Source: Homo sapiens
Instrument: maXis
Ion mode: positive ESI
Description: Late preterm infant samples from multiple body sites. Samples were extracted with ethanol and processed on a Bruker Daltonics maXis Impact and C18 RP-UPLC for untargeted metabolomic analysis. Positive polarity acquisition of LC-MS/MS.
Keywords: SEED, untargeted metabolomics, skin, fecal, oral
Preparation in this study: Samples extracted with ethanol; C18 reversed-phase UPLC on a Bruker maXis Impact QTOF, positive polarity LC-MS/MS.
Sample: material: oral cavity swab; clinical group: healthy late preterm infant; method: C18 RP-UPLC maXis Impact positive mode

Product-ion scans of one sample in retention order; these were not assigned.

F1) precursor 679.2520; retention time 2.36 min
>33%:
337.105; 365.137
8-33%:
366.139
<8%:
185.079; 243.100; 338.109; 339.107; 367.142

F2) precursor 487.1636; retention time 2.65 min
>33%:
209.078; 301.074
8-33%:
302.075
<8%:
210.082; 217.073; 226.024; 243.055; 261.065; 303.073; 319.083

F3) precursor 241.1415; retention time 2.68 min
>33%:
105.035; 126.056
8-33%:
95.051; 111.032; 127.060; 241.142
<8%:
106.037; 123.079; 163.078; 197.046

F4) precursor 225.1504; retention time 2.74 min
>33%:
207.149
8-33%:
95.062; 96.069; 105.035; 149.061; 179.156; 208.151
<8%:
109.075; 206.120; 223.149

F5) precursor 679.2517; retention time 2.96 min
>33%:
337.105; 365.137
8-33%:
338.108; 366.140
<8%:
181.049; 243.101; 339.186; 367.143; 369.228; 503.219

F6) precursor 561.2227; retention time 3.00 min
>33%:
231.055; 249.066; 387.134
8-33%:
213.045; 250.070; 388.137
<8%:
232.057; 337.105; 389.139; 405.144

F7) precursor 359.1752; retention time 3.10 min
>33%:
105.034; 163.076
8-33%:
106.038; 189.089; 215.061; 217.074; 233.071; 235.085
<8%:
149.058; 161.062

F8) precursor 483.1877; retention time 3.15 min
>33%:
181.049; 481.264
8-33%:
149.059; 205.088; 207.103; 265.142; 267.156
<8%:
225.094; 275.081; 285.065

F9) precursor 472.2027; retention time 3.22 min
>33%:
454.192; 472.203
8-33%:
455.194
<8%:
157.077; 158.085; 171.093; 390.230; 408.239; 426.200; 456.192

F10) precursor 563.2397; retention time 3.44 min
>33%:
301.097; 319.108
8-33%:
245.070; 263.082; 320.110
<8%:
227.060; 247.094; 302.102; 337.108; 563.240

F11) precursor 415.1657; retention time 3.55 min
>33%:
245.071; 263.081
8-33%:
227.061; 264.085
<8%:
189.044; 209.051; 228.063; 246.075; 281.093; 415.169

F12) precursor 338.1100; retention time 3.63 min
>33%:
169.051; 170.058
8-33%:
141.055; 153.055; 155.035; 267.157; 303.208; 318.209; 321.214; 338.113

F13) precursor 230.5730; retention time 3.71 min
>33%:
105.035; 149.061; 197.013; 215.024
8-33%:
95.050; 106.039; 160.992; 179.003
<8%:
77.040; 216.028

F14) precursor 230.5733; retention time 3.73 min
>33%:
105.035; 149.061; 197.014; 215.024
8-33%:
77.039; 95.050; 106.038; 160.992; 179.003
<8%:
216.028

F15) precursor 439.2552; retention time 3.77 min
>33%:
233.080
8-33%:
89.060; 133.087; 239.002; 283.030; 437.251
<8%:
105.034; 177.116; 231.101; 247.086

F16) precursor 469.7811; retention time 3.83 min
>33%:
89.062; 133.087; 233.078; 261.110; 285.065; 467.229; 467.262
8-33%:
149.063; 449.253; 468.263

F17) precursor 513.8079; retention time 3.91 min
>33%:
89.061; 133.087; 144.077
8-33%:
105.034; 166.090; 177.114; 233.079; 267.058; 305.138; 511.270

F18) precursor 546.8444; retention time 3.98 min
>33%:
337.107
8-33%:
89.060; 133.087; 233.080; 338.110
<8%:
124.082; 177.112; 277.097; 335.186; 339.116

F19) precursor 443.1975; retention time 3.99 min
>33%:
233.080; 259.086; 277.098
8-33%:
234.084; 241.075; 260.090; 275.059; 278.104; 295.108; 443.196

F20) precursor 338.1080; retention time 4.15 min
>33%:
105.032; 149.057; 336.186; 338.108
8-33%:
81.070; 95.050; 107.086; 157.088; 215.026; 335.182

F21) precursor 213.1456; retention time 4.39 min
>33%:
105.034; 149.060
8-33%:
95.049; 106.038
<8%:
77.040; 93.071; 107.086; 135.120; 137.095; 150.064

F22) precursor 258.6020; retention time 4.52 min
>33%:
105.033; 163.075; 197.012; 215.022
8-33%:
106.037; 160.991; 179.001
<8%:
95.049; 164.078; 216.025

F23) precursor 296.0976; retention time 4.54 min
>33%:
105.034; 197.013; 215.021
8-33%:
123.079; 149.060; 163.074; 178.999
<8%:
135.118; 165.089; 216.030

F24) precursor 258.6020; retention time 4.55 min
>33%:
105.033; 197.011; 215.022
8-33%:
106.037; 160.990; 163.075; 179.001
<8%:
95.049; 211.027; 216.025

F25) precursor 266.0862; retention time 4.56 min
>33%:
105.033; 150.984; 168.996
8-33%:
95.050; 148.990; 191.012; 209.025; 212.981; 215.022; 253.016

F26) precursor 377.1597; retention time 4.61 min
>33%:
197.011; 215.021; 258.100; 295.083
8-33%:
105.033; 179.001; 197.082; 206.087; 209.068; 313.094

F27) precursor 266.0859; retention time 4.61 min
>33%:
105.033; 150.983; 168.994; 212.984; 253.014
8-33%:
130.979; 148.988; 191.017; 209.024; 230.994

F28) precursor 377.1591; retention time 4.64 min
>33%:
197.011; 215.021; 258.100; 295.084
8-33%:
105.033; 179.001; 197.082; 206.087; 209.067; 313.093

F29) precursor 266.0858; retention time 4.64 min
>33%:
105.033; 150.984; 168.993; 212.984
8-33%:
148.988; 151.985; 187.003; 209.025; 230.991; 253.015

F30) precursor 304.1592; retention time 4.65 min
>33%:
105.033; 197.012; 215.021; 269.105; 287.115
8-33%:
81.069; 178.998; 231.089; 247.083; 271.121
